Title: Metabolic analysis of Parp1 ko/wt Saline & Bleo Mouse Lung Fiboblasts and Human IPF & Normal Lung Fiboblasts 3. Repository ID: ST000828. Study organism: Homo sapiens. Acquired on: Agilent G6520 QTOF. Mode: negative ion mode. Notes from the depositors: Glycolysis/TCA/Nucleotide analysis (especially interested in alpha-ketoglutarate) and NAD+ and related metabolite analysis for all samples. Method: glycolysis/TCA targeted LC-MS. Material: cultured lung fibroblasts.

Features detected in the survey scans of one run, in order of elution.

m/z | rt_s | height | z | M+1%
728.995 | 936 | 4.8e2 | - | -
235.181 | 937 | 5.6e2 | - | -
336.897 | 940 | 9.1e2 | - | -
299.006 | 940 | 8.6e2 | - | -
130.085 | 940 | 6.0e2 | - | -
176.982 | 940 | 4.7e2 | - | -
223.017 | 941 | 5.7e2 | - | -
314.907 | 941 | 4.6e2 | - | -
214.911 | 942 | 7.2e2 | - | -
1007.991 | 942 | 6.2e2 | - | -
171.135 | 942 | 6.0e2 | - | -
1063.027 | 942 | 5.6e2 | - | -
193.049 | 942 | 4.9e2 | - | -
603.954 | 942 | 4.7e2 | - | -
173.956 | 943 | 7.7e2 | - | -
884.009 | 943 | 6.9e2 | - | -
1080.009 | 943 | 6.7e2 | - | -
121.032 | 943 | 6.7e2 | - | -
150.931 | 943 | 4.8e2 | - | -
143.107 | 944 | 9.0e2 | - | -
132.993 | 944 | 5.0e2 | - | -
269.248 | 944 | 4.6e2 | - | -
287.910 | 945 | 1.0e3 | - | -
199.802 | 945 | 5.5e2 | - | -
152.931 | 946 | 4.6e2 | - | -
339.029 | 949 | 6.4e2 | - | -
330.921 | 950 | 6.7e2 | - | -
199.168 | 950 | 5.1e2 | - | -
160.841 | 950 | 4.9e2 | - | -
1176.234 | 951 | 8.3e2 | 1 | 47
693.969 | 951 | 5.8e2 | - | -
159.845 | 952 | 5.2e2 | - | -
274.049 | 954 | 6.4e2 | - | -
290.909 | 954 | 5.8e2 | - | -
197.806 | 954 | 7.0e2 | - | -
314.902 | 954 | 5.5e2 | - | -
192.954 | 954 | 4.8e2 | - | -
174.987 | 955 | 8.1e2 | - | -
581.961 | 955 | 6.1e2 | - | -
311.168 | 955 | 4.8e2 | - | -
161.839 | 955 | 4.8e2 | - | -
285.098 | 956 | 8.3e2 | - | -
193.055 | 956 | 6.3e2 | - | -
268.901 | 956 | 5.9e2 | - | -
116.073 | 956 | 5.1e2 | - | -
253.218 | 956 | 4.7e2 | - | -
176.045 | 957 | 6.6e2 | - | -
171.134 | 958 | 7.6e2 | - | -
489.281 | 958 | 6.2e2 | - | -
366.885 | 959 | 8.3e2 | - | -
136.890 | 959 | 5.7e2 | - | -
195.810 | 959 | 5.5e2 | - | -
241.217 | 962 | 1.0e3 | - | -
121.031 | 962 | 7.2e2 | - | -
159.843 | 962 | 6.3e2 | - | -
281.247 | 963 | 1.1e3 | - | -
299.003 | 964 | 7.4e2 | - | -
1005.977 | 965 | 1.1e3 | - | -
197.804 | 966 | 5.6e2 | - | -
174.988 | 967 | 7.9e2 | - | -
287.908 | 968 | 9.0e2 | - | -
130.087 | 968 | 6.8e2 | - | -
433.295 | 969 | 6.1e2 | - | -
161.841 | 971 | 5.8e2 | - | -
310.898 | 972 | 6.6e2 | - | -
201.026 | 972 | 5.7e2 | - | -
223.019 | 973 | 5.2e2 | - | -
305.021 | 973 | 5.2e2 | - | -
909.050 | 973 | 5.1e2 | - | -
635.352 | 973 | 4.9e2 | - | -
270.937 | 973 | 4.8e2 | - | -
272.879 | 974 | 6.4e2 | - | -
193.053 | 974 | 5.9e2 | - | -
162.838 | 975 | 5.4e2 | - | -
709.939 | 976 | 4.6e2 | - | -
287.911 | 977 | 1.1e3 | - | -
292.892 | 978 | 9.1e2 | - | -
248.045 | 978 | 4.8e2 | - | -
339.034 | 979 | 4.8e2 | - | -
195.032 | 980 | 5.2e2 | - | -
263.051 | 980 | 4.6e2 | - | -
136.892 | 981 | 6.0e2 | - | -
214.912 | 982 | 6.1e2 | - | -
538.954 | 982 | 5.3e2 | - | -
253.218 | 982 | 5.0e2 | - | -
171.137 | 983 | 8.7e2 | - | -
310.901 | 984 | 9.9e2 | - | -
274.878 | 984 | 4.7e2 | - | -
174.954 | 985 | 9.5e2 | - | -
176.046 | 986 | 7.3e2 | - | -
130.085 | 986 | 7.1e2 | - | -
211.930 | 986 | 6.0e2 | - | -
208.068 | 986 | 5.5e2 | - | -
249.973 | 986 | 5.1e2 | - | -
270.939 | 986 | 5.0e2 | - | -
435.082 | 986 | 4.8e2 | - | -
335.899 | 986 | 4.7e2 | - | -
259.918 | 988 | 4.8e2 | - | -
279.233 | 988 | 4.8e2 | - | -
325.015 | 989 | 7.3e2 | - | -
305.021 | 989 | 5.6e2 | - | -
159.846 | 989 | 4.9e2 | - | -
488.957 | 990 | 5.5e2 | - | -
195.812 | 990 | 5.0e2 | - | -
235.177 | 990 | 4.8e2 | - | -
285.100 | 991 | 8.0e2 | - | -
635.360 | 991 | 4.7e2 | - | -
284.269 | 992 | 8.8e2 | - | -
121.032 | 992 | 8.0e2 | - | -
940.000 | 992 | 6.3e2 | - | -
709.941 | 992 | 6.0e2 | - | -
1177.235 | 992 | 4.7e2 | - | -
195.028 | 993 | 4.7e2 | - | -
227.201 | 994 | 7.1e2 | - | -
223.020 | 994 | 6.9e2 | - | -
982.298 | 996 | 9.4e2 | - | -
958.234 | 996 | 8.6e2 | - | -
314.908 | 996 | 6.5e2 | - | -
193.053 | 996 | 6.3e2 | - | -
396.862 | 997 | 5.9e2 | - | -
307.076 | 998 | 6.4e2 | - | -
310.901 | 999 | 8.9e2 | - | -
115.075 | 1000 | 8.6e2 | - | -
195.905 | 1001 | 5.7e2 | - | -
176.042 | 1002 | 6.9e2 | - | -
192.954 | 1002 | 5.8e2 | - | -
989.008 | 1002 | 5.1e2 | - | -
199.169 | 1002 | 4.8e2 | - | -
176.985 | 1003 | 7.5e2 | - | -
212.927 | 1003 | 6.8e2 | - | -
489.278 | 1003 | 4.6e2 | - | -
235.180 | 1004 | 7.7e2 | - | -
195.810 | 1004 | 4.7e2 | - | -
581.963 | 1005 | 7.3e2 | - | -
366.880 | 1006 | 4.7e2 | - | -
755.983 | 1007 | 1.0e3 | - | -
332.915 | 1007 | 8.5e2 | - | -
174.956 | 1007 | 8.5e2 | - | -
223.017 | 1007 | 6.5e2 | - | -
214.914 | 1007 | 5.9e2 | - | -
192.957 | 1007 | 5.8e2 | - | -
581.955 | 1008 | 9.2e2 | - | -
289.907 | 1008 | 4.9e2 | - | -
268.901 | 1008 | 4.6e2 | - | -
287.909 | 1009 | 9.0e2 | - | -
635.352 | 1009 | 6.4e2 | - | -
259.922 | 1009 | 5.4e2 | - | -
129.089 | 1009 | 4.8e2 | - | -
136.890 | 1010 | 5.8e2 | - | -
311.167 | 1010 | 5.1e2 | - | -
287.911 | 1011 | 8.7e2 | - | -
176.043 | 1011 | 7.8e2 | - | -
978.978 | 1011 | 7.7e2 | - | -
882.018 | 1011 | 7.4e2 | - | -
174.991 | 1011 | 6.9e2 | - | -
174.954 | 1012 | 1.0e3 | - | -
257.924 | 1012 | 7.2e2 | - | -
396.862 | 1013 | 4.8e2 | - | -
176.893 | 1013 | 4.7e2 | - | -
270.933 | 1014 | 5.9e2 | - | -
253.214 | 1014 | 5.1e2 | - | -
211.931 | 1014 | 4.7e2 | - | -
978.966 | 1015 | 6.4e2 | - | -
1007.996 | 1015 | 5.5e2 | - | -
909.061 | 1015 | 5.5e2 | - | -
709.938 | 1015 | 4.9e2 | - | -
364.888 | 1016 | 9.9e2 | - | -
329.031 | 1016 | 7.8e2 | - | -
728.994 | 1017 | 6.2e2 | - | -
255.821 | 1017 | 5.0e2 | - | -
281.247 | 1018 | 9.2e2 | - | -
143.106 | 1018 | 8.7e2 | - | -
285.097 | 1018 | 8.4e2 | - | -
314.903 | 1018 | 7.8e2 | - | -
366.885 | 1018 | 6.6e2 | - | -
276.932 | 1018 | 4.7e2 | - | -
227.202 | 1019 | 5.9e2 | - | -
157.123 | 1020 | 1.1e3 | - | -
1080.010 | 1020 | 7.3e2 | - | -
311.907 | 1020 | 5.9e2 | - | -
115.077 | 1021 | 7.8e2 | - | -
214.915 | 1021 | 6.3e2 | - | -
269.248 | 1021 | 4.7e2 | - | -
195.031 | 1022 | 5.6e2 | - | -
171.101 | 1022 | 4.8e2 | - | -
193.055 | 1023 | 8.3e2 | - | -
299.004 | 1023 | 7.7e2 | - | -
174.987 | 1023 | 5.4e2 | - | -
969.000 | 1023 | 4.9e2 | - | -
253.218 | 1023 | 4.8e2 | - | -
757.981 | 1023 | 4.8e2 | - | -
187.096 | 1024 | 8.7e2 | - | -
693.969 | 1024 | 6.0e2 | - | -
192.954 | 1024 | 5.1e2 | - | -
366.889 | 1025 | 6.5e2 | - | -
73.028 | 1025 | 5.4e2 | - | -
332.914 | 1025 | 5.3e2 | - | -
255.817 | 1025 | 5.2e2 | - | -
171.137 | 1027 | 1.1e3 | - | -
1063.019 | 1027 | 7.5e2 | - | -
